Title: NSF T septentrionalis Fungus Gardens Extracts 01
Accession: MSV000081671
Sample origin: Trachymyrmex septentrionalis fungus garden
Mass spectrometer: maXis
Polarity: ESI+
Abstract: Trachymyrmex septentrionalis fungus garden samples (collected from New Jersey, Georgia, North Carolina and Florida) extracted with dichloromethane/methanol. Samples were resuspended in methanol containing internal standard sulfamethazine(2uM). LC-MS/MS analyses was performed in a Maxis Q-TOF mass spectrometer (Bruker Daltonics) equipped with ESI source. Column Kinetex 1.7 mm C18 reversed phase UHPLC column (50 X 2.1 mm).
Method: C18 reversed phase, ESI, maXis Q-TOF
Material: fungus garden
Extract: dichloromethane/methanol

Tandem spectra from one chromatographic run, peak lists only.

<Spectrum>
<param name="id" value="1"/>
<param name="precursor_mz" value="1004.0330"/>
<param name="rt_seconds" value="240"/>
<mz_values>211.1467 416.4685 441.4562 475.9713 542.7422 568.0928 619.0009 625.3927 760.5225 822.2204 855.0927 856.8614 858.4530 882.7296 895.3181 900.6763 943.9915 989.2520</mz_values>
<intensity_values>0.13 0.29 0.15 0.18 0.14 0.14 0.14 0.15 0.14 0.20 0.20 0.15 0.19 0.15 0.20 0.22 1.00 0.13</intensity_values>
</Spectrum>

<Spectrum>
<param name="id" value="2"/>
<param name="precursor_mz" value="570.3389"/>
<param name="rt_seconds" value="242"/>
<mz_values>172.9892 184.0727 215.1487 219.0780 242.1970 263.0141 282.2098 287.9677 337.2049 339.2348 343.1035 403.1620 405.0569 405.9336 410.9649 452.2492 470.8596 534.3218</mz_values>
<intensity_values>0.19 1.00 0.14 0.16 0.14 0.18 0.17 0.23 0.18 0.16 0.16 0.16 0.15 0.15 0.18 0.20 0.16 0.15</intensity_values>
</Spectrum>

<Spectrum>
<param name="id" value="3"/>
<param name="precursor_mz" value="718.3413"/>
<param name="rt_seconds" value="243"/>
<mz_values>179.0643 396.9680 426.9636 455.0609 458.3085 489.1088 492.1457 541.6633 561.0567 577.5132 578.2200 578.5121 608.3000 645.2091 647.3190 669.5709 680.3655 701.3388</mz_values>
<intensity_values>0.15 0.18 0.20 0.17 1.00 0.13 0.13 0.12 0.13 0.18 0.16 0.22 0.16 0.12 0.15 0.12 0.17 0.13</intensity_values>
</Spectrum>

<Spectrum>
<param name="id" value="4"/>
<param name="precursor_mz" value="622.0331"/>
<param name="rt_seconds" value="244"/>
<mz_values>228.1611 294.9693 296.7992 328.1095 329.0476 333.9378 350.1879 395.4760 404.9842 407.2068 415.0054 462.2004 471.6819 476.0050 477.9892 540.0084 588.2095 622.0267</mz_values>
<intensity_values>0.11 0.10 0.13 0.11 0.10 0.09 0.11 0.13 0.10 0.11 0.11 0.11 0.15 0.12 0.17 0.21 0.15 1.00</intensity_values>
</Spectrum>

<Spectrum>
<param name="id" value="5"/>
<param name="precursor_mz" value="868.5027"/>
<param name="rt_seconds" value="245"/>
<mz_values>285.1390 302.1515 325.1497 362.1194 385.2148 401.0020 453.1201 522.9144 584.1114 659.1264 712.0957 730.2006 749.7357 786.1046 819.0864 822.2548 829.9550 868.5002</mz_values>
<intensity_values>0.14 0.13 0.12 0.13 0.19 0.12 0.13 0.11 0.13 0.17 0.13 0.16 0.12 0.12 0.13 0.14 0.14 1.00</intensity_values>
</Spectrum>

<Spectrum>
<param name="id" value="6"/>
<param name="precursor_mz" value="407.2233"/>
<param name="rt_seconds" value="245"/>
<mz_values>177.0890 177.1183 207.0994 208.0999 213.0948 218.0672 224.0367 253.1354 260.1538 283.1457 289.1141 293.1233 322.2527 323.2437 333.0941 361.0445</mz_values>
<intensity_values>1.00 0.05 0.61 0.06 0.05 0.05 0.06 0.14 0.04 0.07 0.04 0.06 0.04 0.04 0.10 0.05</intensity_values>
</Spectrum>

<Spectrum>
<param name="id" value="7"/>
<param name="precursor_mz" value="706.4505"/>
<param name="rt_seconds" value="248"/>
<mz_values>313.1487 332.1092 351.0989 382.1583 420.1293 442.3010 457.0118 465.0574 468.1773 473.0917 474.8144 495.0816 539.6413 549.9998 569.0949 597.7959 619.7131 706.4479</mz_values>
<intensity_values>0.05 0.08 0.06 0.06 0.08 0.06 0.07 0.05 0.05 0.06 0.07 0.06 0.06 0.06 0.06 0.09 0.07 1.00</intensity_values>
</Spectrum>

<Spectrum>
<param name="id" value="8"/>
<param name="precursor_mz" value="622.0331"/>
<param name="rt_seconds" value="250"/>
<mz_values>184.0745 201.1252 255.0562 269.1299 295.0872 401.7906 423.6964 429.2670 465.2275 493.9825 494.1270 540.0032 553.9802 567.2341 575.2753 595.2535 620.3423 622.0280</mz_values>
<intensity_values>0.12 0.12 0.11 0.10 0.13 0.15 0.17 0.12 0.11 0.15 0.10 0.17 0.12 0.12 0.11 0.15 0.12 1.00</intensity_values>
</Spectrum>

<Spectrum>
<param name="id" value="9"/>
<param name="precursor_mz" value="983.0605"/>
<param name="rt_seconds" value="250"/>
<mz_values>229.1203 450.0387 471.1012 497.2553 510.1266 538.7831 591.2302 619.9392 659.0250 679.2924 690.5609 724.3401 761.9250 763.0766 773.9457 879.1996 922.0185 943.4739</mz_values>
<intensity_values>0.12 0.14 0.11 0.11 0.11 0.16 0.15 0.11 0.12 0.11 0.12 0.12 0.11 0.13 0.12 0.15 1.00 0.12</intensity_values>
</Spectrum>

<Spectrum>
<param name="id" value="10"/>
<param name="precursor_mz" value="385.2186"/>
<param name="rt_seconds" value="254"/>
<mz_values>188.8881 195.0762 199.0714 203.0959 206.8376 214.1014 217.0843 220.0254 242.1642 249.0974 266.1084 268.0786 280.8633 309.1593 331.1324 331.2286 349.2213 385.2207</mz_values>
<intensity_values>0.08 0.10 0.08 0.12 0.08 0.16 0.09 0.11 0.12 0.11 0.14 0.15 0.16 0.11 0.10 0.14 0.12 1.00</intensity_values>
</Spectrum>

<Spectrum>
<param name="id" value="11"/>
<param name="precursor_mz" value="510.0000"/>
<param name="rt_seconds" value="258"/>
<mz_values>188.1495 214.1491 243.1315 251.1381 278.8830 339.9785 346.0229 374.9407 379.2982 395.0369 408.9743 415.1292 424.4874 437.1323 468.0254 472.9542 480.4907 500.1141</mz_values>
<intensity_values>0.75 0.64 0.65 1.00 0.78 0.85 0.72 0.91 0.65 0.68 0.63 0.62 0.72 0.68 0.76 0.66 0.81 0.62</intensity_values>
</Spectrum>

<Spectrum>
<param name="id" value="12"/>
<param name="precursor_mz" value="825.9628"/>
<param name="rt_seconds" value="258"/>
<mz_values>195.0020 236.1319 314.0039 325.0776 366.9424 415.1980 473.8095 554.9887 563.0339 584.9838 622.0685 648.0986 674.4614 715.8091 749.2919 762.2661 771.3591 825.9630</mz_values>
<intensity_values>0.11 0.11 0.13 0.10 0.10 0.10 0.17 0.10 0.10 0.10 0.13 0.12 0.10 0.09 0.11 0.10 0.20 1.00</intensity_values>
</Spectrum>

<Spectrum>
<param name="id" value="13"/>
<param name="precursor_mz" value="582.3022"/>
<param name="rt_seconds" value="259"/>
<mz_values>184.0720 202.0786 202.1102 216.0995 238.1067 257.0357 319.0532 337.1567 380.0013 395.1241 416.9521 423.1545 440.4014 467.1019 489.8576 495.7206 547.2474 579.2025</mz_values>
<intensity_values>1.00 0.10 0.09 0.10 0.09 0.11 0.08 0.08 0.08 0.12 0.12 0.12 0.08 0.11 0.08 0.17 0.11 0.10</intensity_values>
</Spectrum>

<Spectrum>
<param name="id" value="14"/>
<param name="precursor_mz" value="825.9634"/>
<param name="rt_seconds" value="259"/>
<mz_values>237.1616 281.1320 295.0424 342.2488 443.9219 474.0243 474.0628 490.3053 538.7936 586.9791 602.4778 621.1615 639.9296 682.1295 756.2745 823.0069 823.0657 825.9705</mz_values>
<intensity_values>0.13 0.13 0.14 0.11 0.12 0.15 0.12 0.17 0.14 0.12 0.13 0.12 0.13 0.16 0.14 0.12 0.14 1.00</intensity_values>
</Spectrum>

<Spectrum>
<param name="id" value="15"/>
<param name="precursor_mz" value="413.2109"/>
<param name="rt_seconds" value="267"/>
<mz_values>184.0757 195.1098 197.0933 225.0852 241.1111 256.9217 265.2247 275.1201 282.9880 291.1280 305.1266 307.0151 337.1524 369.1854 370.1979 381.1883 397.3657 413.2108</mz_values>
<intensity_values>0.13 0.13 0.14 0.23 0.13 0.23 0.15 0.18 0.12 0.21 0.13 0.20 0.12 0.23 0.14 0.20 0.15 1.00</intensity_values>
</Spectrum>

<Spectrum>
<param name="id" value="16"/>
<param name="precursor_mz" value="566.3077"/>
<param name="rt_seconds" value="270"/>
<mz_values>184.0733 219.1436 236.1509 249.1436 251.1759 299.8690 301.1310 304.1807 342.1879 389.0097 404.9634 410.9207 433.2454 439.0204 454.2569 460.9768 484.1555 533.1306</mz_values>
<intensity_values>1.00 0.10 0.14 0.15 0.11 0.10 0.17 0.11 0.11 0.10 0.14 0.11 0.12 0.11 0.14 0.15 0.11 0.16</intensity_values>
</Spectrum>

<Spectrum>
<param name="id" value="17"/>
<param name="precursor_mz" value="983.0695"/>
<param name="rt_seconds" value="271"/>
<mz_values>239.1090 305.1146 317.0003 434.0617 490.0727 505.1050 529.2195 639.5729 642.7171 664.2592 736.7643 765.2770 784.5227 897.3941 922.0002 922.0826 922.1877 981.3252</mz_values>
<intensity_values>0.16 0.13 0.12 0.15 0.14 0.13 0.13 0.12 0.14 0.17 0.14 0.13 0.16 0.13 1.00 0.19 0.17 0.13</intensity_values>
</Spectrum>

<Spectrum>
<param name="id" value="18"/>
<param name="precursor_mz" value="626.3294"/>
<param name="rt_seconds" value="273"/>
<mz_values>184.0726 185.0777 197.1244 219.2216 292.1115 296.1206 298.2448 315.8932 320.0503 325.2093 330.0416 337.1698 337.6646 356.0705 390.0963 420.0801 530.5255 624.0447</mz_values>
<intensity_values>1.00 0.12 0.10 0.13 0.10 0.13 0.19 0.12 0.12 0.10 0.13 0.20 0.10 0.11 0.11 0.16 0.12 0.12</intensity_values>
</Spectrum>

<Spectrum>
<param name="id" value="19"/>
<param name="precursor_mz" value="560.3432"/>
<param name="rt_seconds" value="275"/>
<mz_values>200.1917 229.0827 236.1433 237.1480 330.9109 335.0238 350.9866 351.2451 390.2480 391.2550 406.2384 407.2450 438.1667 445.2662 511.9319 512.3491 514.2712 560.3428</mz_values>
<intensity_values>0.15 0.15 0.44 0.17 0.15 0.16 0.16 0.15 0.89 0.32 0.57 0.21 0.16 0.20 0.28 0.25 0.15 1.00</intensity_values>
</Spectrum>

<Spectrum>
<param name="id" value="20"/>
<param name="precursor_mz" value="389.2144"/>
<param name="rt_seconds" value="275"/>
<mz_values>174.0325 177.0320 177.0898 202.1424 205.1315 207.1039 212.0357 221.1399 232.0859 250.0391 253.1420 273.0696 278.9223 283.1496 322.9443 328.1560 359.0389 366.0775</mz_values>
<intensity_values>0.15 0.16 1.00 0.23 0.11 0.27 0.11 0.12 0.18 0.12 0.13 0.11 0.12 0.14 0.13 0.13 0.13 0.12</intensity_values>
</Spectrum>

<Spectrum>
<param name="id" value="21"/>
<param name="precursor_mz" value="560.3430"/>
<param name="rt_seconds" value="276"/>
<mz_values>236.1484 261.0991 282.1091 332.2120 357.1948 372.2513 388.2354 390.2518 409.0777 412.2606 419.1556 444.2936 481.0986 512.3802 513.3561 526.3674 542.3425 560.3463</mz_values>
<intensity_values>0.59 0.14 0.19 0.17 0.14 0.13 0.17 0.68 0.15 0.14 0.14 0.42 0.15 0.25 0.15 0.17 0.32 1.00</intensity_values>
</Spectrum>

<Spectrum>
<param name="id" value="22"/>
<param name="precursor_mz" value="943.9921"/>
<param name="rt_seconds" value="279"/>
<mz_values>278.1878 304.1349 309.1694 326.0411 433.4766 446.1726 453.9875 538.4561 573.6194 579.7570 657.9589 663.5364 678.0146 714.3766 764.8313 771.2173 843.3950 943.9906</mz_values>
<intensity_values>0.06 0.06 0.07 0.07 0.11 0.06 0.08 0.10 0.07 0.07 0.07 0.07 0.09 0.09 0.06 0.07 0.07 1.00</intensity_values>
</Spectrum>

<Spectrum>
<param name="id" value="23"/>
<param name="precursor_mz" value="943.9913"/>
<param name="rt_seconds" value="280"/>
<mz_values>295.0722 295.1533 357.0041 419.3745 424.4786 472.1730 480.4915 519.0845 522.3415 597.9690 646.1225 702.2504 725.5391 807.9331 816.1552 886.3713 901.9873 943.9891</mz_values>
<intensity_values>0.07 0.06 0.11 0.09 0.07 0.07 0.08 0.10 0.10 0.08 0.09 0.06 0.07 0.06 0.07 0.10 0.09 1.00</intensity_values>
</Spectrum>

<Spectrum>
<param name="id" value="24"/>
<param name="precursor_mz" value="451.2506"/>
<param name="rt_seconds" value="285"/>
<mz_values>177.0867 195.1142 199.1364 207.0991 208.0960 222.8449 223.1288 227.1237 241.0616 253.1409 254.1398 257.1160 283.1432 299.1838 305.0192 329.1898 330.1616 341.0831</mz_values>
<intensity_values>1.00 0.08 0.08 0.31 0.11 0.10 0.09 0.09 0.10 0.08 0.08 0.08 0.10 0.11 0.12 0.27 0.11 0.09</intensity_values>
</Spectrum>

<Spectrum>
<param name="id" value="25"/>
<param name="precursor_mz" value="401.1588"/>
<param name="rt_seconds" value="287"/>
<mz_values>179.1046 191.0670 203.1015 228.9308 267.0218 276.9968 284.9565 305.1367 305.2292 305.9809 314.1403 319.0149 320.1001 343.0088 362.0516 384.2634 398.3431 399.3435</mz_values>
<intensity_values>0.07 0.09 0.06 0.08 0.06 0.06 0.07 0.06 0.08 0.10 0.05 0.09 0.05 0.07 0.06 0.05 0.99 1.00</intensity_values>
</Spectrum>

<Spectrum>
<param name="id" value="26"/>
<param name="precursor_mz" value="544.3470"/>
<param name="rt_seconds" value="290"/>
<mz_values>223.1373 236.1484 238.1518 254.0300 272.1031 297.1471 304.8732 333.1785 336.0378 372.9850 382.4651 385.9935 390.2448 391.2572 395.4817 430.9710 449.1610 544.3458</mz_values>
<intensity_values>0.19 0.21 0.19 0.16 0.24 0.20 0.14 0.18 0.15 0.17 0.29 0.20 1.00 0.19 0.30 0.18 0.15 0.88</intensity_values>
</Spectrum>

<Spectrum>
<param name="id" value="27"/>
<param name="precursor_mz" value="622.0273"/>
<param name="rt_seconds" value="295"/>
<mz_values>238.1435 266.9954 273.0938 315.1241 320.1088 323.1516 346.9517 374.8067 393.0400 457.1823 461.3115 478.0044 510.3193 533.2830 534.1697 540.0092 560.2611 622.0295</mz_values>
<intensity_values>0.10 0.15 0.12 0.13 0.13 0.10 0.10 0.10 0.10 0.14 0.12 0.12 0.14 0.17 0.10 0.11 0.12 1.00</intensity_values>
</Spectrum>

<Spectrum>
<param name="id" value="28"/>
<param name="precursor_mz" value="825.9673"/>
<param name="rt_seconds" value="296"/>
<mz_values>346.9392 429.0322 433.2205 434.1011 436.0052 441.1476 531.1396 536.9424 560.1959 564.8303 576.5019 579.0185 595.6253 645.0067 672.3192 733.2993 822.0264 825.9702</mz_values>
<intensity_values>0.09 0.09 0.11 0.12 0.09 0.11 0.10 0.09 0.10 0.10 0.11 0.11 0.18 0.12 0.09 0.09 0.27 1.00</intensity_values>
</Spectrum>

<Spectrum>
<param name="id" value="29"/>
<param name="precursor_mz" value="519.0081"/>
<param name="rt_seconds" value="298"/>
<mz_values>221.1340 247.1698 257.1269 270.0922 275.1244 348.0634 355.0952 358.9574 365.0424 367.1183 386.4744 399.0887 430.2336 433.4778 451.5042 457.2679 480.4871 507.4883</mz_values>
<intensity_values>0.32 0.24 0.27 0.25 0.27 0.30 0.28 0.28 0.32 0.28 1.00 0.26 0.27 0.30 0.50 0.36 0.34 0.45</intensity_values>
</Spectrum>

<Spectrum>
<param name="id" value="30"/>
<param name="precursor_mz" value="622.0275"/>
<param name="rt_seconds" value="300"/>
<mz_values>184.0759 228.0604 239.1120 243.1528 254.9292 259.1624 286.0516 296.1574 383.0054 395.2262 489.1736 524.3496 540.0059 553.0217 553.1926 563.9636 600.3420 622.0350</mz_values>
<intensity_values>0.18 0.15 0.17 0.25 0.20 0.17 0.17 0.14 0.15 0.14 0.15 0.15 0.20 0.24 0.16 0.15 0.17 1.00</intensity_values>
</Spectrum>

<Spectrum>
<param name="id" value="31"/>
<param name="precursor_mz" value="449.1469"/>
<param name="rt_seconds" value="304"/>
<mz_values>188.1542 202.1092 279.0185 279.1775 295.1081 331.1373 337.0235 338.0273 345.1204 350.2957 358.2512 368.1590 385.2072 393.0799 393.1205 394.0787 438.1947 447.2727</mz_values>
<intensity_values>0.07 0.05 0.05 0.05 0.06 0.08 1.00 0.06 0.05 0.06 0.07 0.04 0.04 0.44 0.04 0.13 0.05 0.05</intensity_values>
</Spectrum>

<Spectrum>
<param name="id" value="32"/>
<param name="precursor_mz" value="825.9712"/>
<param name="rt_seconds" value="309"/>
<mz_values>279.1743 282.9851 294.1620 388.9285 438.0736 478.1876 488.1829 524.7908 574.9265 606.4939 654.1200 693.9727 736.3389 755.7852 806.8893 822.0318 823.0222 825.9655</mz_values>
<intensity_values>0.10 0.13 0.11 0.12 0.11 0.11 0.12 0.10 0.09 0.09 0.10 0.19 0.11 0.11 0.11 0.10 0.11 1.00</intensity_values>
</Spectrum>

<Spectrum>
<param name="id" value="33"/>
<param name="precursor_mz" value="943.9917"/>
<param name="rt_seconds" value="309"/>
<mz_values>245.1239 393.0735 415.0395 425.1547 432.6574 439.0163 468.2263 472.9584 473.9990 483.1885 638.9506 710.3304 717.5692 744.0563 799.4720 890.3890 901.9879 943.9903</mz_values>
<intensity_values>0.12 0.10 0.08 0.12 0.10 0.09 0.09 0.09 0.08 0.09 0.08 0.10 0.08 0.08 0.10 0.10 0.09 1.00</intensity_values>
</Spectrum>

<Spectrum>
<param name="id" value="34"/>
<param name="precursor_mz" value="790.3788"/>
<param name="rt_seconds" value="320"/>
<mz_values>267.1217 268.1248 286.0957 346.1234 387.1795 388.1826 409.1611</mz_values>
<intensity_values>0.42 0.06 0.07 0.07 1.00 0.24 0.27</intensity_values>
</Spectrum>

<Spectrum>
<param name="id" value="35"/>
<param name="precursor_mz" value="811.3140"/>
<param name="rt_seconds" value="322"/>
<mz_values>409.1653 410.1626 425.1357 426.1400 427.1349 434.1554</mz_values>
<intensity_values>0.27 0.06 1.00 0.22 0.14 0.05</intensity_values>
</Spectrum>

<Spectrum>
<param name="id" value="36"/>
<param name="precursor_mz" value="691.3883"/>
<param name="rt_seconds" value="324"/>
<mz_values>177.0867 178.0945 207.0989 208.0968 239.1237 251.9794 271.0858 283.1527 305.2039 409.1634 410.1633 410.8580 411.1667 444.7377 446.2273 498.1063 551.4944 552.4996</mz_values>
<intensity_values>0.64 0.13 1.00 0.09 0.24 0.11 0.11 0.55 0.11 0.37 0.12 0.11 0.11 0.10 0.10 0.11 0.11 0.20</intensity_values>
</Spectrum>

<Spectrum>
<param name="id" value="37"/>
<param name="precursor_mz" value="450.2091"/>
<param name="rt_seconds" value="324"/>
<mz_values>188.1417 205.9366 207.1000 226.0139 229.0432 237.1057 247.0985 269.1032 270.1566 300.0055 330.1697 331.1760 337.1475 348.1877 390.1885 391.1899 411.2439 450.2088</mz_values>
<intensity_values>0.27 0.12 0.21 0.13 0.14 0.13 0.14 0.12 0.15 0.12 0.39 0.24 0.16 0.12 1.00 0.47 0.15 0.58</intensity_values>
</Spectrum>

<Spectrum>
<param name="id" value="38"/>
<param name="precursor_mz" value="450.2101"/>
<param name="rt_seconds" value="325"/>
<mz_values>188.1408 189.1444 196.0124 206.1459 207.1039 211.1356 219.1670 224.8912 270.1445 283.9857 304.1063 328.0025 331.1682 339.0410 390.1922 391.1906 391.2241 450.2070</mz_values>
<intensity_values>0.51 0.24 0.12 0.12 0.14 0.19 0.14 0.12 0.41 0.12 0.13 0.13 0.23 0.13 0.55 0.19 0.13 1.00</intensity_values>
</Spectrum>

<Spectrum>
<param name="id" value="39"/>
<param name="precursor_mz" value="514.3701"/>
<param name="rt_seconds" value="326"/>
<mz_values>165.0190 185.0758 215.0958 235.1454 236.1488 237.1524 281.2919 285.1488 287.1858 374.9482 402.9118 435.1516 439.1176 453.9601 478.3406 488.9969 496.3595 500.1664</mz_values>
<intensity_values>0.15 0.10 0.11 0.12 1.00 0.21 0.13 0.11 0.12 0.11 0.11 0.14 0.11 0.13 0.15 0.13 0.18 0.12</intensity_values>
</Spectrum>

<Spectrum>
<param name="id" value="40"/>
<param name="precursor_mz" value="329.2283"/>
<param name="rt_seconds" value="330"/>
<mz_values>182.1499 216.9586 246.1248 249.1523 257.0366 282.2050 287.1195 288.1113 295.1846 311.3333 314.2816 329.2308</mz_values>
<intensity_values>0.10 0.16 0.10 0.08 0.09 0.17 0.20 0.15 0.12 0.14 0.13 1.00</intensity_values>
</Spectrum>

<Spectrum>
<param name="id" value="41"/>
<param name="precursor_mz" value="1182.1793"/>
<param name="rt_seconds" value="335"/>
<mz_values>261.1803 262.1873 263.1852 359.1499 423.1409 432.9528 655.3239 795.3392 838.3525 876.9130 943.9830 945.0118 945.9897 969.3976 986.6897 995.3629 997.1478 1090.5662</mz_values>
<intensity_values>0.90 0.15 0.17 0.14 0.13 0.17 0.12 0.12 0.17 0.17 1.00 0.43 0.13 0.14 0.12 0.12 0.14 0.12</intensity_values>
</Spectrum>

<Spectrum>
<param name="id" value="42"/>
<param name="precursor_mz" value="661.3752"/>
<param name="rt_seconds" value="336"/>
<mz_values>177.0857 178.0951 193.1200 195.0999 207.0991 239.1292 253.1426 283.1531 284.1563 291.1535 295.2483 298.1194 357.2148 384.7781 505.5912 513.3529 525.7864 607.3902</mz_values>
<intensity_values>0.66 0.07 0.06 0.06 1.00 0.14 0.09 0.73 0.17 0.08 0.06 0.06 0.09 0.07 0.06 0.08 0.06 0.08</intensity_values>
</Spectrum>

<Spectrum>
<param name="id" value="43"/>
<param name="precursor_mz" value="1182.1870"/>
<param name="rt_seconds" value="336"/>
<mz_values>261.1772 262.1803 399.2480 400.2103 502.1288 541.2108 555.0974 597.1919 659.1456 880.2566 892.3676 922.0085 942.1088 943.9880 971.9565 1028.8422 1168.1470 1177.5940</mz_values>
<intensity_values>0.38 0.13 0.12 0.10 0.13 0.12 0.11 0.13 0.10 0.14 0.12 0.14 0.12 1.00 0.10 0.13 0.14 0.12</intensity_values>
</Spectrum>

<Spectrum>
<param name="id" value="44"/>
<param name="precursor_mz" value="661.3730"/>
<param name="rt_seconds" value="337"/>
<mz_values>177.0849 182.9697 198.0979 207.0980 274.2249 283.1526 284.1468 294.1750 369.2256 375.8650 387.1644 421.2578 481.0286 511.1496 542.2463 545.0494 545.9736 613.2861</mz_values>
<intensity_values>0.27 0.12 0.10 1.00 0.09 0.71 0.09 0.12 0.09 0.09 0.10 0.09 0.10 0.09 0.09 0.10 0.10 0.10</intensity_values>
</Spectrum>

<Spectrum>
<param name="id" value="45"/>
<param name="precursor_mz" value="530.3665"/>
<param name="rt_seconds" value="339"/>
<mz_values>214.1575 230.1564 236.1487 240.0728 312.9698 371.0817 397.1797 424.2708 425.3016 442.2805 443.2870 447.2708 458.0130 478.3581 479.3703 496.3589 512.3546 527.2512</mz_values>
<intensity_values>0.19 0.06 1.00 0.07 0.08 0.07 0.07 0.09 0.07 0.60 0.13 0.07 0.07 0.14 0.12 0.22 0.09 0.07</intensity_values>
</Spectrum>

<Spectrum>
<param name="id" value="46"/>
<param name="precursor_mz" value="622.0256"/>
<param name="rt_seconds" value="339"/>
<mz_values>245.1546 322.9951 326.8134 357.1659 365.1455 414.1967 417.2831 422.2010 445.0142 477.3701 480.5019 490.1237 505.3543 528.9429 540.0280 566.9753 619.2991 622.0302</mz_values>
<intensity_values>0.19 0.11 0.12 0.11 0.12 0.24 0.11 0.19 0.14 0.12 0.26 0.12 0.15 0.16 0.16 0.14 0.13 1.00</intensity_values>
</Spectrum>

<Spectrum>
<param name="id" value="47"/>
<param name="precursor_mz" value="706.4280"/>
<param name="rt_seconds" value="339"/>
<mz_values>184.0734 205.9489 308.9406 327.1779 339.9970 371.0543 424.1034 449.1567 456.6530 468.1256 476.1354 489.0421 489.5958 545.9370 563.5005 564.5009 585.1717 647.3330</mz_values>
<intensity_values>1.00 0.16 0.11 0.10 0.10 0.12 0.12 0.11 0.13 0.14 0.15 0.10 0.12 0.12 0.21 0.10 0.10 0.10</intensity_values>
</Spectrum>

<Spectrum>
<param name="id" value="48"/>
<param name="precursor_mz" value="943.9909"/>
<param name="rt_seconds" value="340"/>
<mz_values>203.0701 224.0623 322.9505 356.1051 359.1936 385.3853 499.2721 508.8614 603.5598 619.5432 640.7410 673.7231 684.6342 697.5368 715.5500 820.9597 941.9796 943.9924</mz_values>
<intensity_values>0.11 0.10 0.09 0.08 0.09 0.09 0.09 0.09 0.10 0.08 0.09 0.13 0.11 0.10 0.09 0.09 0.09 1.00</intensity_values>
</Spectrum>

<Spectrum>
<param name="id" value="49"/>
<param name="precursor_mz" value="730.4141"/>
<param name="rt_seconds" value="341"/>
<mz_values>226.1765 452.3751 470.3828 471.3830 472.3906</mz_values>
<intensity_values>0.04 0.11 1.00 0.35 0.08</intensity_values>
</Spectrum>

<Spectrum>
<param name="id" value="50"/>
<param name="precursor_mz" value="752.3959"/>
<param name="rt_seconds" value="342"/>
<mz_values>184.0672 255.1310 318.9735 410.1659 424.1819 449.5414 457.3041 468.2707 470.0969 492.3677 493.3633 525.1746 559.0027 564.5184 598.7541 635.2632 711.9658 752.3913</mz_values>
<intensity_values>0.20 0.10 0.12 0.11 0.10 0.09 0.11 0.09 0.08 1.00 0.45 0.08 0.14 0.08 0.09 0.11 0.17 0.09</intensity_values>
</Spectrum>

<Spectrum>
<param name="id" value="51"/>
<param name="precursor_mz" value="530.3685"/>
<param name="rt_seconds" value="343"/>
<mz_values>209.0387 215.1607 217.1271 236.1519 237.1640 290.1591 318.1935 330.9799 331.1276 366.0208 367.0737 376.1281 377.4667 381.1930 394.6624 461.0203 496.3582 497.3669</mz_values>
<intensity_values>0.14 0.12 0.16 1.00 0.12 0.15 0.25 0.27 0.13 0.13 0.13 0.12 0.12 0.14 0.19 0.12 0.48 0.18</intensity_values>
</Spectrum>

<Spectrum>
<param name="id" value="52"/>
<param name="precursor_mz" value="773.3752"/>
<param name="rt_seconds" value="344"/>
<mz_values>204.1396 269.1253 276.0683 298.1736 317.1115 323.1803 331.1306 387.1912 388.1927 409.1729 423.2437 466.5580 488.2661 494.1845 515.3310 534.6425 559.1069 593.0036</mz_values>
<intensity_values>0.07 0.07 0.07 0.08 0.07 0.07 1.00 0.45 0.15 0.11 0.08 0.07 0.07 0.08 0.07 0.08 0.07 0.11</intensity_values>
</Spectrum>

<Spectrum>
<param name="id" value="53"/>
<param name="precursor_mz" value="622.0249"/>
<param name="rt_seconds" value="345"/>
<mz_values>238.9196 245.1163 287.9865 295.2036 312.9539 326.8986 343.1399 365.0726 371.9612 375.0612 404.0892 409.1742 425.2030 426.4696 427.8734 453.1596 503.2227 565.2494</mz_values>
<intensity_values>0.57 0.54 0.66 0.87 0.79 0.55 0.58 0.65 0.57 0.78 0.76 0.81 1.00 0.95 0.60 0.72 0.63 0.79</intensity_values>
</Spectrum>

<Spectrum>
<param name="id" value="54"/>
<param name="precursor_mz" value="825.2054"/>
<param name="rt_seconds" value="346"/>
<mz_values>184.0733 230.9698 236.0316 292.2566 361.1044 452.5174 537.0067 563.5059 578.0026 583.4087 629.9211 653.0607 694.0070 703.8777 765.3157 797.4219 804.4243 806.9352</mz_values>
<intensity_values>1.00 0.52 0.42 0.78 0.38 0.51 0.47 0.60 0.58 0.39 0.47 0.58 0.40 0.51 0.38 0.41 0.44 0.44</intensity_values>
</Spectrum>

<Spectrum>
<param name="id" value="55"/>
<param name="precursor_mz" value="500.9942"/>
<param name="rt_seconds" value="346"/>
<mz_values>209.1253 222.1117 249.1572 255.0367 272.1251 282.8882 283.2062 324.1575 353.1348 373.2271 379.0086 395.4824 396.1143 435.9579 442.4788 462.1620 473.1519 482.1860</mz_values>
<intensity_values>0.70 0.67 1.00 0.55 0.56 0.58 0.52 0.72 0.58 0.57 0.59 0.71 0.98 0.83 0.89 0.57 0.83 0.70</intensity_values>
</Spectrum>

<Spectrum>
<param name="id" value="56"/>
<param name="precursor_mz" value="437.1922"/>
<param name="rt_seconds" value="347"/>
<mz_values>185.1322 229.1588 261.0786 262.1875 264.9955 271.2006 274.1307 282.1148 284.0785 287.1298 302.1633 303.8001 313.1625 316.9820 333.1535 408.1927 418.2531 437.1957</mz_values>
<intensity_values>0.10 0.10 0.13 0.09 0.12 0.14 0.09 0.13 0.09 0.09 0.10 0.09 0.11 0.10 0.09 0.12 0.10 1.00</intensity_values>
</Spectrum>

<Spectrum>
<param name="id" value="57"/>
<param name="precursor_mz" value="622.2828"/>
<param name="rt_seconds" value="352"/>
<mz_values>228.1704 240.1752 259.1929 324.1359 351.1113 358.0591 380.8023 382.2088 428.2700 442.2363 475.2038 502.2412 558.0191 562.2672 563.2727 564.2594 620.2979 622.2874</mz_values>
<intensity_values>0.12 0.26 0.12 0.13 0.14 0.14 0.12 0.10 0.10 0.14 0.13 0.38 0.12 1.00 0.18 0.12 0.10 0.76</intensity_values>
</Spectrum>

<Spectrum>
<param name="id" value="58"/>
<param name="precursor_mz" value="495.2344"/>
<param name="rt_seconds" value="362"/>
<mz_values>184.0847 195.0387 227.0634 267.1441 298.0411 331.1925 337.1008 375.2133 380.9363 388.7814 408.0841 409.1665 410.1536 411.1648 455.1147 468.1883 476.1108 495.2363</mz_values>
<intensity_values>0.03 0.02 0.02 0.02 0.02 0.02 0.02 0.02 0.02 0.02 0.02 0.16 0.02 0.02 0.02 0.02 0.02 1.00</intensity_values>
</Spectrum>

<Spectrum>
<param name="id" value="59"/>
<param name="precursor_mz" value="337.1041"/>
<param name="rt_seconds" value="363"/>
<mz_values>182.9934 192.1457 202.1025 235.1019 238.9563 248.1303 256.2621 259.0278 267.0473 283.0434 285.0586 289.1826 316.8863 323.0459 329.2037 337.1071</mz_values>
<intensity_values>0.08 0.09 0.08 0.03 0.04 0.13 0.23 0.04 0.05 0.05 0.03 0.07 0.08 0.07 0.08 1.00</intensity_values>
</Spectrum>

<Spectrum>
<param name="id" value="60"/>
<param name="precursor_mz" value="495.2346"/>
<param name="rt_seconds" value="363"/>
<mz_values>171.1561 183.0332 199.1392 219.1458 223.1283 247.1446 267.1502 267.1819 268.1526 289.1048 294.0053 295.1394 321.9307 336.1905 337.1024 375.1757 409.1599 495.2329</mz_values>
<intensity_values>0.03 0.03 0.03 0.20 0.03 0.07 0.11 0.02 0.08 0.04 0.03 0.06 0.02 0.03 0.03 0.07 0.06 1.00</intensity_values>
</Spectrum>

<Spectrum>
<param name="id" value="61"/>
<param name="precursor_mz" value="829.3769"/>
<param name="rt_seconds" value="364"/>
<mz_values>337.1020 338.1060 515.2614 516.2619 825.9686 826.9673</mz_values>
<intensity_values>0.35 0.08 1.00 0.33 0.05 0.06</intensity_values>
</Spectrum>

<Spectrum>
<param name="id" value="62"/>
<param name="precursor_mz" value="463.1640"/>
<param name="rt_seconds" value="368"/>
<mz_values>227.0421 239.0557 272.9230 275.0067 283.1095 295.8765 345.1361 351.0399 353.0827 371.2446 379.0634 384.9517 404.1314 404.2001 407.1096 408.1092 409.1104 441.1824</mz_values>
<intensity_values>0.05 0.05 0.07 0.07 0.07 0.06 0.05 1.00 0.06 0.05 0.06 0.08 0.06 0.06 0.41 0.22 0.06 0.06</intensity_values>
</Spectrum>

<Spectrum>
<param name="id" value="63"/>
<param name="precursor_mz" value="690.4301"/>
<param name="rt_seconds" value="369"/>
<mz_values>183.1239 184.0728 221.1144 247.0922 285.1090 298.9310 321.0527 346.9763 409.1569 485.1564 491.0177 499.6622 508.7791 543.9215 551.5051 632.3052 672.4129 687.3373</mz_values>
<intensity_values>0.10 1.00 0.11 0.14 0.10 0.10 0.10 0.10 0.12 0.12 0.15 0.17 0.14 0.10 0.13 0.18 0.14 0.10</intensity_values>
</Spectrum>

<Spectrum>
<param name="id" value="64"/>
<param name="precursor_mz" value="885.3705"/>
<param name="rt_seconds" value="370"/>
<mz_values>298.1756 300.1608 301.1385 344.1033 414.6677 498.2921 511.9156 563.4988 573.1945 625.3849 652.7046 739.4330 758.1013 765.3323 825.3553 826.3495 876.3958 885.3795</mz_values>
<intensity_values>0.20 0.28 0.15 0.16 0.17 0.27 0.20 0.20 0.15 0.15 0.20 0.16 0.15 0.15 0.63 0.17 0.16 1.00</intensity_values>
</Spectrum>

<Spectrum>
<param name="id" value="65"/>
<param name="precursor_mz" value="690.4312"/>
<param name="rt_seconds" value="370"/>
<mz_values>184.0724 245.0856 252.1202 265.9408 271.1775 293.0712 375.2918 422.2725 549.4862 551.5027 551.5667 552.4978 570.3354 589.2256 590.5457 603.3594 638.3237 672.4227</mz_values>
<intensity_values>1.00 0.20 0.18 0.15 0.14 0.16 0.16 0.20 0.30 0.28 0.14 0.23 0.16 0.14 0.14 0.14 0.26 0.22</intensity_values>
</Spectrum>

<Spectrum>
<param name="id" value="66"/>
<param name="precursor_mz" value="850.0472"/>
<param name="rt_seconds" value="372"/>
<mz_values>184.0728 293.2259 628.7282 808.0013 809.0037 810.0054</mz_values>
<intensity_values>0.14 0.05 0.04 1.00 0.23 0.05</intensity_values>
</Spectrum>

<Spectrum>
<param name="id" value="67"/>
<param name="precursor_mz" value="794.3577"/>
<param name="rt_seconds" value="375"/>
<mz_values>213.0900 234.0692 248.9468 293.2043 327.2923 352.2228 462.2306 488.2305 509.1981 538.5093 574.8148 674.3378 687.9464 705.9086 734.3209 734.3635 735.3493 794.3603</mz_values>
<intensity_values>0.15 0.15 0.22 0.19 0.12 0.20 0.14 0.12 0.13 0.16 0.14 0.20 0.18 0.13 0.29 0.16 0.16 1.00</intensity_values>
</Spectrum>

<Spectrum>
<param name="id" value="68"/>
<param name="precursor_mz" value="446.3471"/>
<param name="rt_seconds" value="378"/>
<mz_values>187.1139 220.0623 231.1066 236.1472 281.0475 303.1111 327.1423 333.2437 337.2169 341.2700 353.1393 367.1742 408.1844 428.3337 429.1103 430.2740 437.0196 444.2932</mz_values>
<intensity_values>0.14 0.28 0.18 1.00 0.22 0.17 0.12 0.10 0.17 0.15 0.12 0.17 0.08 0.26 0.15 0.14 0.21 0.15</intensity_values>
</Spectrum>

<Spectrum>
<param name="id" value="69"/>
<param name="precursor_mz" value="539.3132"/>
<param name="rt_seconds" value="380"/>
<mz_values>240.0994 319.2014 337.2741 403.0154 439.2088 444.7841 461.1951 473.1971 483.2484 484.2601 502.2632 502.3282 503.3232 510.2804 510.7695</mz_values>
<intensity_values>0.04 0.06 0.08 0.05 0.06 0.05 0.05 0.06 1.00 0.11 0.08 0.13 0.05 0.09 0.06</intensity_values>
</Spectrum>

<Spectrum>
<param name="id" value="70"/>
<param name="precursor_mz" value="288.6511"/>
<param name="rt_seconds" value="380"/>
<mz_values>201.0428 202.9906 210.1871 210.9832 221.1377 233.1675 240.1132 240.2406 241.0998 249.1833 256.0078 258.0433 270.9664 272.1637 275.1789</mz_values>
<intensity_values>0.14 0.10 0.07 0.08 0.10 0.12 0.08 0.04 0.08 1.00 0.07 0.08 0.09 0.06 0.08</intensity_values>
</Spectrum>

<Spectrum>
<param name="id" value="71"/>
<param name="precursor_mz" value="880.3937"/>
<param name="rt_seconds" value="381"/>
<mz_values>184.0703 300.1583 301.1625 318.2227 379.2361 381.2574 413.2309 498.2912 598.3813 634.2496 665.6691 760.3571 820.3689 821.3660 822.3622 836.5556 870.5107 880.3913</mz_values>
<intensity_values>0.16 0.07 0.08 0.15 0.11 0.06 0.15 0.15 0.06 0.06 0.05 0.06 0.23 0.13 0.06 0.05 0.06 1.00</intensity_values>
</Spectrum>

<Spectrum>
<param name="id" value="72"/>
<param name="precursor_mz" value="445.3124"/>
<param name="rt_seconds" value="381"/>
<mz_values>221.1209 227.0211 236.1443 237.1597 247.0932 333.1645 337.0581 347.7596 355.3037 362.1891 363.1873 386.1161 398.1208 411.2017 426.1284 427.0902 427.2187 445.3124</mz_values>
<intensity_values>0.07 0.04 0.04 0.05 0.05 0.05 0.03 0.05 0.04 0.11 0.04 0.05 0.03 0.05 0.04 0.05 0.04 1.00</intensity_values>
</Spectrum>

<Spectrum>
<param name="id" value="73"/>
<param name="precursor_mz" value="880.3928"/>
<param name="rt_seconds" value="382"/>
<mz_values>184.0755 296.1934 300.1546 413.2387 498.2986 499.2875 514.9658 552.4988 589.5392 613.4008 697.4005 697.7308 725.4188 801.9247 820.3734 821.3810 822.3621 880.3924</mz_values>
<intensity_values>0.18 0.09 0.13 0.09 0.12 0.09 0.07 0.07 0.07 0.07 0.07 0.08 0.06 0.06 0.22 0.15 0.08 1.00</intensity_values>
</Spectrum>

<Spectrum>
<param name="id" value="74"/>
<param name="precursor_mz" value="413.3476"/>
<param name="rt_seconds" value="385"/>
<mz_values>179.1844 184.0747 197.1363 202.0709 225.0771 249.1010 249.1594 256.2581 297.2084 350.0371 352.3276 354.2988 355.2971 396.3196 396.3858 397.3348 401.8841 413.3453</mz_values>
<intensity_values>0.17 0.18 0.14 0.14 0.18 0.20 0.14 0.16 0.15 0.18 0.16 0.50 0.18 0.49 0.19 0.16 0.18 1.00</intensity_values>
</Spectrum>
